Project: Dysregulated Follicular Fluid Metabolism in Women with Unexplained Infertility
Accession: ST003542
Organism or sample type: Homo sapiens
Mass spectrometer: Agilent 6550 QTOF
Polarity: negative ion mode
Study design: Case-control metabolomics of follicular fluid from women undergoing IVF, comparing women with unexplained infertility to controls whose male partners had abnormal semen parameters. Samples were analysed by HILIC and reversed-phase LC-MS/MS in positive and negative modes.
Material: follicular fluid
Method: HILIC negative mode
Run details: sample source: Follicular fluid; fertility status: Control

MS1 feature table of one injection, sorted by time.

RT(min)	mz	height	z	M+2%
16.60	743.013	3.8e2	-	-
16.62	811.370	1.4e3	-	-
16.62	685.451	1.2e3	-	-
16.62	683.441	9.7e2	-	-
16.62	828.359	6.9e2	-	-
16.62	335.121	6.9e2	-	-
16.62	256.055	6.8e2	-	-
16.62	867.023	6.3e2	-	-
16.62	123.899	5.2e2	-	-
16.62	971.037	4.9e2	-	-
16.62	947.030	4.8e2	-	-
16.62	229.115	4.8e2	-	-
16.62	827.030	4.3e2	-	-
16.63	186.073	1.5e3	-	-
16.63	170.014	1.3e3	-	-
16.63	791.033	5.7e2	-	-
16.65	577.345	1.3e3	-	-
16.65	174.048	1.0e3	-	-
16.65	546.348	9.8e2	-	-
16.65	839.439	8.6e2	-	-
16.65	215.023	7.9e2	-	-
16.65	132.993	7.2e2	-	-
16.65	360.101	5.9e2	-	-
16.65	309.042	5.5e2	-	-
16.65	437.194	5.0e2	-	-
16.65	503.063	4.9e2	-	-
16.65	334.137	4.4e2	-	-
16.69	987.488	9.9e2	-	-
16.69	275.046	9.7e2	-	-
16.69	436.566	8.1e2	-	-
16.69	419.072	7.2e2	-	-
16.69	502.064	6.4e2	-	-
16.69	187.064	6.2e2	-	-
16.69	429.073	5.9e2	-	-
16.69	951.022	5.4e2	-	-
16.72	329.083	1.2e3	-	-
16.72	495.292	9.2e2	-	-
16.72	151.022	9.1e2	-	-
16.72	147.006	7.4e2	-	-
16.72	431.085	6.8e2	-	-
